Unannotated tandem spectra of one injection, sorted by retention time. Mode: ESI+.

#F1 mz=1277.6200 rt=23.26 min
1277.617 100
1164.528 8
1165.538 6
504.279 2
1051.447 2
1273.643 1
559.185 1
950.438 1
859.379 1
694.425 1

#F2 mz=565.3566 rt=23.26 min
105.072 100
291.237 32
106.070 22
430.315 18
130.041 17
563.369 17
295.692 17
277.155 16
373.210 14
91.044 14

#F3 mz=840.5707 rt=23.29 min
840.560 100
824.542 30
823.541 19
825.535 18
277.224 14
826.548 8
309.195 7
330.136 6
544.339 6
135.074 6

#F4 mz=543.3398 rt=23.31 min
105.069 100
388.194 32
297.174 12
104.107 11
122.066 11
485.287 11
541.280 10
403.201 9
292.043 9
525.427 8

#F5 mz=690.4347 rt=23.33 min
690.433 100
125.001 7
184.072 7
104.109 1
98.981 1
109.094 1
688.423 1
291.252 1
551.508 1
686.759 1

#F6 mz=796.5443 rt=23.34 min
796.542 100
779.519 12
780.518 12
734.401 4
781.533 2
303.237 2
353.205 2
782.538 2
119.076 2
735.385 2

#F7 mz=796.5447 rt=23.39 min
796.540 100
780.520 15
779.511 15
277.217 5
781.504 3
734.389 2
133.079 2
485.278 2
121.064 1
735.411 1

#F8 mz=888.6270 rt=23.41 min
308.253 100
291.246 85
298.145 85
338.247 82
264.231 79
607.134 79
95.089 77
272.135 74
660.865 73
440.520 71

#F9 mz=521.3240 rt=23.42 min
105.069 100
288.084 99
270.074 37
104.107 37
119.081 16
504.334 15
121.066 15
144.078 14
330.148 14
503.316 14

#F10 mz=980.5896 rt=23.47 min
105.071 100
295.154 45
593.338 38
560.508 38
122.071 37
418.255 36
526.207 34
535.212 34
507.395 33
106.077 31

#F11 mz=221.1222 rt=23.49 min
105.068 100
121.061 76
103.052 45
115.052 44
109.052 32
116.065 31
119.050 27
91.054 23
135.029 21
145.109 19

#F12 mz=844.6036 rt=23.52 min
307.268 100
828.545 69
355.256 60
308.266 50
427.282 46
440.135 46
337.234 43
428.304 42
581.335 42
810.560 41

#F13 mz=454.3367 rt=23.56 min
103.040 100
437.311 57
297.158 40
273.227 21
452.268 12
298.149 11
438.301 10
279.147 10
147.096 9
105.076 9

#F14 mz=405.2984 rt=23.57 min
355.259 100
309.262 52
369.281 39
405.294 33
337.260 27
373.284 22
105.068 20
107.081 15
293.224 13
327.257 12

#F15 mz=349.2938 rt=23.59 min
347.333 100
347.211 88
107.068 81
119.087 48
306.265 47
124.075 40
332.196 39
303.137 38
333.150 38
145.078 37

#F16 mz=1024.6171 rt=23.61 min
1024.618 100
105.068 54
1007.589 5
373.215 4
106.070 4
133.087 3
327.175 3
117.082 3
1008.620 3
374.207 3

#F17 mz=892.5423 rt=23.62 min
877.506 100
502.275 76
501.265 71
712.552 70
277.198 55
375.290 52
542.193 52
305.225 49
373.206 49
725.685 49

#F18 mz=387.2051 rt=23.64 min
387.208 100
110.062 28
385.233 25
371.302 9
353.259 8
109.100 8
91.049 8
136.096 7
370.196 7
130.067 7

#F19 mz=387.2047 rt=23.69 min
387.205 100
273.129 12
385.235 10
259.124 10
91.052 6
353.274 4
260.122 4
301.131 3
319.147 2
115.049 2

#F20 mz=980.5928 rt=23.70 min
105.067 100
980.589 69
106.070 25
964.566 21
121.062 11
963.527 7
410.195 7
860.477 7
965.587 7
133.099 7

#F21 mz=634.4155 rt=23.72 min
634.413 100
103.035 21
505.269 14
617.386 14
277.211 11
618.405 8
323.169 7
321.246 6
133.086 5
579.438 4

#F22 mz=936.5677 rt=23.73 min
105.071 100
106.069 39
432.310 38
509.363 28
618.477 28
921.539 27
414.293 25
543.644 23
922.580 22
253.130 21

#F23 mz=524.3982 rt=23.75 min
387.207 100
453.334 23
471.348 14
323.274 7
388.209 6
454.341 6
273.139 5
472.343 5
259.123 5
341.281 4

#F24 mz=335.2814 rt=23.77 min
333.241 100
245.109 88
142.060 78
275.225 78
139.063 72
301.163 69
319.292 66
278.069 64
287.178 62
133.091 58

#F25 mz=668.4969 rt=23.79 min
307.264 100
633.457 67
668.490 51
308.270 30
634.461 27
371.230 24
457.328 21
325.269 17
439.320 14
597.454 10

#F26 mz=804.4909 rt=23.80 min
804.493 100
105.071 69
788.475 50
121.064 21
787.481 20
106.069 15
557.162 10
373.227 9
789.600 8
107.074 7

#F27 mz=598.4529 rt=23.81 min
157.123 100
407.292 92
582.422 86
546.361 74
581.415 72
321.229 63
528.331 61
270.034 53
336.146 50
299.258 49

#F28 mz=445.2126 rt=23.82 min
425.339 100
311.288 82
107.085 74
106.064 65
426.349 43
384.221 36
324.184 35
97.067 33
120.082 32
269.227 31

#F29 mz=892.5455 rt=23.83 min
105.071 100
877.529 55
106.079 54
876.506 47
835.507 26
571.360 23
817.544 22
314.183 21
548.334 21
363.235 20

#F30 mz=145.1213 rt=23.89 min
112.021 100
113.026 88
127.080 25
98.003 20
126.031 19
135.944 8

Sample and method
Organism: Bacillus tequilensis
Acquired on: micrOTOF-Q II
Preparation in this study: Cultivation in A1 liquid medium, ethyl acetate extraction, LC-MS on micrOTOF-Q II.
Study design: Marine bacteria isolated from Brazilian waters were grown in A1 liquid medium and extracted with ethyl acetate. The design compares different isolates against a medium-only control.
Run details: material: bacterial culture extract; strain: BRB-191; medium: A1 liquid medium; extract: ethyl acetate; method: micrOTOF-Q II
Dataset: Marine Bacteria from Sao / Brazil
MassIVE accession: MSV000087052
